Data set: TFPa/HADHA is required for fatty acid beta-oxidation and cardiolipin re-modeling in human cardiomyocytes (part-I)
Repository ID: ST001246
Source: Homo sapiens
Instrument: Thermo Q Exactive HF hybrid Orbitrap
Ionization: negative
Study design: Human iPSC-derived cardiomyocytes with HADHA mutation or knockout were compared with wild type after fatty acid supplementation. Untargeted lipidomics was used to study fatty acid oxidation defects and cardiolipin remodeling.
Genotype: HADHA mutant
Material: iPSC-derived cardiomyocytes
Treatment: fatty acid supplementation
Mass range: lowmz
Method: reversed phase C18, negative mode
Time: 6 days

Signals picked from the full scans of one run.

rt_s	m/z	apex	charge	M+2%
434	507.3757	1.7e5	-	-
434	497.4580	1.6e5	-	-
434	434.3384	1.5e5	-	-
434	117.0446	1.3e5	-	-
434	345.1373	1.2e5	-	-
435	212.1287	7.5e5	-	-
435	141.0000	5.3e5	-	-
435	166.0321	1.8e5	-	-
435	331.2675	4.2e5	1	-
435	799.6701	2.1e5	1	-
435	286.1116	1.9e5	1	-
435	298.1299	1.6e5	-	-
435	305.2487	1.3e5	-	-
435	941.6952	5.1e5	-	-
435	681.5248	4.0e5	1	31
435	850.6677	2.3e5	-	-
435	302.0887	2.1e5	-	-
435	493.3602	1.4e5	-	-
435	577.4151	1.4e5	-	-
435	931.6677	1.2e5	1	-
435	708.5424	1.2e5	1	-
436	226.0903	1.3e5	-	-
436	473.2824	1.2e5	-	-
438	115.9195	5.3e5	-	-
438	212.0523	1.3e5	-	-
439	211.2271	2.3e5	-	-
439	212.9263	2.2e5	-	-
439	143.9903	1.4e5	-	-
439	137.0345	1.2e5	-	-
439	116.9273	5.7e5	-	-
439	808.6237	3.4e5	1	-
439	121.9429	1.4e5	-	-
440	718.6134	2.4e5	1	-
440	745.6327	1.4e5	1	-
441	141.0000	5.3e5	-	-
441	394.2630	6.7e5	1	-
441	508.3498	1.7e5	-	-
442	655.5529	9.3e5	1	-
442	115.9195	9.0e5	-	-
442	212.1346	3.9e5	1	-
442	641.5373	3.2e5	1	-
442	122.0347	2.3e5	-	-
442	220.0196	2.1e5	-	-
442	481.3309	2.1e5	-	-
442	631.5079	2.1e5	1	21
442	102.9307	1.4e5	-	-
442	212.0968	1.3e5	-	-
442	243.9531	1.3e5	-	-
443	212.1307	8.3e5	1	-
444	657.5240	3.5e5	1	30
444	667.5530	6.0e5	1	-
444	668.5951	1.8e5	-	-
444	665.6209	1.7e5	1	-
444	641.5768	1.3e5	-	-
444	652.6087	1.2e5	-	-
445	116.9713	2.3e5	-	-
445	212.0523	1.4e5	-	-
446	707.5851	3.0e5	1	-
446	212.1001	1.3e5	-	-
446	693.5692	1.8e5	1	-
446	208.3540	1.4e5	-	-
446	800.6197	1.3e5	-	-
447	212.9279	1.8e5	-	-
448	109.0395	3.5e5	-	-
448	116.9712	3.3e5	-	-
448	638.6109	2.5e5	-	-
448	223.0198	2.0e5	-	-
448	624.5946	2.0e5	1	-
448	738.6268	1.5e5	-	-
448	344.9791	1.2e5	-	-
448	118.9683	1.2e5	-	-
448	106.0398	4.7e5	-	-
448	122.0348	2.2e5	-	-
448	176.6591	1.7e5	-	-
448	856.6902	1.6e5	1	-
448	173.1552	1.3e5	-	-
448	870.7057	4.1e5	1	-
448	114.9350	2.4e5	-	-
448	731.6315	2.3e5	1	-
448	788.6395	1.4e5	-	-
448	167.0366	1.4e5	-	-
448	212.0489	1.3e5	-	-
449	215.0094	1.3e5	-	-
450	620.5990	4.1e5	1	-
450	240.0590	2.7e5	-	-
450	142.0400	2.0e5	-	-
450	284.9906	2.0e5	-	-
450	166.0396	1.8e5	-	-
450	846.6612	1.6e5	1	-
450	223.0279	7.6e5	-	-
450	780.5831	5.4e5	1	22
450	314.0782	3.2e5	-	-
450	315.0755	2.1e5	-	-
450	241.0563	1.9e5	-	-
450	149.0085	1.9e5	-	-
450	291.0075	1.7e5	-	-
450	209.0040	1.7e5	-	-
450	297.0471	1.4e5	-	-
450	245.0679	1.2e5	-	-
451	115.9195	7.4e5	-	-
451	690.6415	5.2e5	1	-
451	141.0522	1.4e5	-	-
451	358.9951	1.4e5	-	-
451	676.6257	3.9e5	1	-
451	651.6128	2.3e5	-	-
451	211.2280	2.1e5	-	-
451	212.9262	2.1e5	-	-
452	212.0203	6.3e5	-	-
452	101.9325	4.4e5	-	-
453	115.9195	8.1e5	-	-
453	664.6261	6.5e5	1	-
453	650.6103	4.7e5	-	-
453	640.5814	2.7e5	1	-
453	705.5540	1.3e5	-	-
453	689.5738	1.3e5	1	-
453	140.9999	5.3e5	-	-
453	112.9844	5.8e5	-	-
454	116.9273	6.6e5	-	-
454	212.1287	6.8e5	-	-
455	508.3498	1.9e5	-	-
456	465.4678	9.5e5	1	-
456	481.3309	2.1e5	-	-
456	116.9197	1.5e5	-	-
456	711.6172	1.4e5	-	-
457	115.9195	8.6e5	-	-
457	111.0188	1.5e5	-	-
457	299.0062	1.4e5	-	-
457	122.0347	2.1e5	-	-
457	121.9429	1.8e5	-	-
458	212.0201	7.3e5	1	-
458	212.0523	1.4e5	-	-
458	243.9531	1.3e5	-	-
459	114.9351	2.4e5	-	-
459	121.0395	1.8e5	-	-
459	208.3538	1.5e5	-	-
460	212.0174	8.3e5	-	-
460	116.9273	6.1e5	-	-
461	212.1313	8.5e5	-	-
461	141.0000	5.2e5	-	-
461	212.0146	4.3e5	-	-
462	115.9195	8.5e5	-	-
462	784.6237	3.1e5	1	-
462	212.0932	2.7e5	-	-
462	684.6091	1.5e5	-	-
462	144.0556	3.2e5	-	-
462	719.5844	2.6e5	1	-
462	708.6521	2.4e5	1	-
462	694.6363	2.3e5	1	-
462	619.4623	2.2e5	-	-
462	779.5981	1.5e5	-	-
462	759.6146	1.4e5	-	-
462	339.2000	1.3e5	-	-
463	733.6004	3.9e5	1	-
463	212.9271	2.2e5	-	-
463	129.9746	1.4e5	-	-
463	819.6403	1.3e5	1	-
463	211.2301	1.4e5	-	-
464	116.9273	5.8e5	-	-
464	682.6117	3.2e5	1	-
464	655.5918	2.4e5	1	35
464	379.2694	1.7e5	-	-
464	158.9381	1.6e5	-	-
464	359.1536	1.5e5	-	-
464	493.3595	1.4e5	-	-
464	810.6403	1.4e5	-	-
464	212.9239	1.3e5	-	-
464	212.0554	2.4e5	-	-
465	212.0967	1.6e5	-	-
465	215.8970	1.6e5	-	-
465	262.9763	1.3e5	-	-
465	115.9195	8.3e5	-	-
465	726.6630	2.0e5	-	-
466	143.9903	2.1e5	-	-
468	116.9273	6.8e5	-	-
468	276.9917	2.1e5	-	-
468	671.5957	1.7e5	-	-
468	702.6186	1.7e5	1	-
468	729.6370	1.4e5	1	-
468	697.6109	3.2e5	1	-
468	212.1002	1.3e5	-	-
469	680.6206	2.1e5	1	-
469	112.9844	6.1e5	-	-
469	670.5924	2.8e5	-	-
469	212.9269	2.5e5	-	-
469	211.2269	2.1e5	-	-
470	394.2631	7.7e5	-	-
470	694.6364	3.2e5	1	9
470	115.9195	8.5e5	-	-
471	212.1284	7.8e5	-	-
471	368.2473	4.6e5	-	-
471	122.0347	2.1e5	-	-
471	370.2441	1.9e5	-	-
471	722.4732	1.2e5	-	-
471	102.9556	1.2e5	-	-
472	141.0001	4.9e5	-	-
472	508.3499	2.0e5	-	-
472	208.3500	1.4e5	-	-
473	115.9195	8.7e5	-	-
473	159.9746	7.3e5	1	-
473	116.9273	7.1e5	-	-
473	369.2408	6.4e5	-	-
473	119.9458	4.4e5	-	-
473	156.9800	3.0e5	-	-
473	134.0348	2.3e5	-	-
473	270.9749	2.1e5	-	-
473	395.2657	1.8e5	-	-
473	243.9531	1.5e5	-	-
473	194.9880	1.3e5	-	-
473	339.2000	1.3e5	-	-
474	133.0396	1.2e5	-	-
474	144.0193	1.2e5	-	-
474	165.0400	8.9e5	-	-
474	313.0786	8.6e5	-	-
474	223.0279	5.0e5	-	-
474	240.0586	2.6e5	-	-
474	241.0564	1.8e5	-	-
475	203.0228	1.4e5	-	-
475	211.2253	1.3e5	-	-
475	212.0557	2.7e5	-	-
475	314.0787	1.6e5	-	-
477	160.9729	1.8e5	-	-
477	212.0148	5.6e5	-	-
478	188.9710	4.6e5	-	-
479	683.5838	4.5e5	1	19
479	669.5688	2.0e5	1	-
479	192.9578	1.4e5	-	-
480	115.9195	9.0e5	-	-
480	212.0215	4.9e5	-	-
480	106.0398	4.8e5	-	-
480	122.0347	2.2e5	-	-
480	709.6009	1.2e5	-	-
481	220.0197	2.4e5	-	-
482	112.9844	6.7e5	-	-
482	116.0242	2.1e5	-	-
482	697.4647	3.4e5	2	-
482	212.0520	1.5e5	-	-
482	211.2284	2.0e5	-	-
483	212.9256	1.9e5	-	-
483	134.0712	1.3e5	-	-
483	269.2124	1.2e5	-	-
484	136.8905	2.5e5	-	-
484	119.0239	2.5e5	-	-
484	263.9500	1.3e5	-	-
484	748.4876	1.2e5	2	-
484	737.6428	1.5e5	1	-
485	734.6686	5.2e5	1	8
485	720.6523	4.3e5	1	-
485	735.4801	3.5e5	2	-
485	652.6269	3.2e5	1	-
485	667.6452	1.5e5	-	-
485	212.0479	1.3e5	-	-
486	208.3540	1.3e5	-	-
486	215.8959	1.3e5	-	-
487	212.0590	4.2e5	-	-
487	666.6418	3.6e5	-	-
487	808.6143	3.3e5	1	-
487	212.0523	1.4e5	-	-
487	450.3153	4.7e5	-	-
487	605.4469	2.4e5	-	-
487	212.9288	1.6e5	-	-
487	369.1588	1.3e5	-	-
488	648.6291	9.2e5	1	-
488	141.0001	5.5e5	-	-
488	177.1631	1.5e5	-	-
488	123.0552	1.4e5	-	-
488	239.0593	1.5e5	-	-
489	465.3262	1.8e5	-	-
489	155.0704	1.6e5	-	-
489	239.0953	1.3e5	-	-
489	293.1759	1.0e6	-	-
489	678.6412	6.1e5	1	-
489	819.6406	4.4e5	-	-
489	619.4620	4.3e5	-	-
489	298.1300	3.2e5	-	-
489	805.6248	2.6e5	1	-
489	763.5782	1.9e5	1	-
489	113.0596	1.8e5	-	-
489	821.6434	1.8e5	-	-
489	778.5956	1.7e5	1	-
489	341.1277	1.7e5	-	-
489	253.2171	1.5e5	-	-
489	508.3764	1.4e5	-	-
489	352.2129	1.3e5	-	-
490	255.0726	1.9e5	-	-
490	212.1304	8.5e5	1	-
490	215.8993	1.7e5	-	-
490	693.6603	5.7e5	-	-
490	214.0805	5.3e5	-	-
490	725.4864	3.6e5	-	-
490	279.2329	2.4e5	-	-
490	620.4643	2.2e5	-	-
490	717.6050	1.3e5	-	-
490	891.6798	1.3e5	-	-
491	212.1336	7.0e5	1	-
491	507.3754	3.2e5	-	-
491	777.5936	3.0e5	-	-
491	820.6428	2.4e5	-	-
491	577.4151	2.2e5	-	-
491	339.2329	1.6e5	-	-
491	258.2519	1.3e5	-	-
491	759.6190	1.3e5	-	-
491	383.1746	2.3e5	-	-
491	403.3065	1.7e5	-	-
492	359.1536	2.5e5	-	-
492	294.1794	1.8e5	-	-
492	171.0665	1.4e5	-	-
492	493.3592	2.5e5	1	-
492	114.9350	2.4e5	-	-
492	256.0830	1.5e5	-	-
493	212.0158	7.5e5	-	-
494	211.2281	2.2e5	-	-
495	120.0555	4.1e5	-	-
495	136.8905	3.2e5	-	-
495	737.9931	2.5e5	-	-
496	134.8935	9.1e5	-	-
496	118.0399	5.0e5	-	-
496	481.3307	1.6e5	-	-
496	146.0237	1.4e5	-	-
496	135.8937	1.4e5	-	-
497	223.0279	8.0e5	-	-
497	240.0585	3.5e5	-	-
497	135.0347	1.6e5	-	-
497	166.0396	1.5e5	-	-
497	297.0472	1.3e5	-	-
497	114.9350	2.2e5	-	-
497	212.0181	8.6e5	-	-
498	212.0860	9.5e5	-	-
498	241.0562	2.5e5	-	-
499	493.4995	4.6e5	1	-
499	122.0347	2.1e5	-	-
499	116.9197	1.5e5	-	-
499	127.0365	1.4e5	-	-
499	211.2296	2.3e5	-	-
499	209.0040	2.0e5	2	-
499	118.0035	1.8e5	-	-
499	159.9780	1.7e5	-	-
499	141.0521	1.7e5	-	-
499	226.0902	1.6e5	-	-
500	212.0933	2.6e5	-	-
500	116.9712	1.9e5	-	-
500	291.0075	1.3e5	-	-
500	129.9746	1.2e5	-	-
500	822.6151	1.2e5	-	-
500	114.9350	2.0e5	-	-
500	220.0197	1.8e5	-	-
500	160.9729	1.7e5	-	-
500	145.0508	1.7e5	-	-
501	270.9749	1.8e5	-	-
501	212.9247	1.6e5	-	-
501	137.0345	1.2e5	-	-
501	115.9195	9.0e5	-	-
501	102.9308	1.4e5	-	-
501	143.9903	1.3e5	-	-
501	394.2631	6.2e5	1	-
501	121.0395	2.2e5	-	-
501	284.9907	2.0e5	-	-
501	370.2439	1.4e5	-	-
501	795.5963	1.3e5	-	-
501	243.9530	1.2e5	-	-
502	116.9273	6.3e5	-	-
502	119.9458	2.9e5	-	-
502	203.0228	1.6e5	-	-
502	698.4721	2.2e5	2	-
502	208.3528	1.6e5	-	-
503	276.9918	1.9e5	-	-
503	299.0062	1.4e5	-	-
503	122.0347	1.9e5	-	-
504	749.4959	2.0e5	2	-
504	158.9382	1.4e5	-	-
504	134.8935	5.5e5	-	-
504	114.9350	2.4e5	-	-
504	212.0523	1.5e5	-	-
504	263.9501	1.3e5	-	-
505	737.4910	1.7e5	-	-
505	136.8905	2.4e5	-	-
506	211.2259	1.9e5	-	-
506	212.1332	7.7e5	-	-
506	294.1794	1.9e5	-	-
507	605.4469	2.6e5	-	-
507	212.9253	2.3e5	-	-
507	211.2287	2.3e5	-	-
507	155.0704	2.1e5	-	-
507	606.4492	1.8e5	-	-
507	369.1589	1.6e5	-	-
507	394.2882	1.3e5	-	-
507	212.1303	8.8e5	-	-
508	302.0886	3.5e5	-	-
508	316.1040	4.0e5	-	-
508	805.6251	3.0e5	-	-
508	465.3263	1.7e5	-	-
508	464.3306	7.6e5	-	-
508	819.6407	4.5e5	-	-
508	777.5933	2.9e5	-	-
508	269.2125	1.3e5	-	-
509	212.0162	8.4e5	-	-
509	255.0726	1.9e5	-	-
509	726.4945	2.3e5	-	-
509	114.9350	2.2e5	-	-
509	135.0348	1.8e5	-	-
510	215.8994	1.6e5	-	-
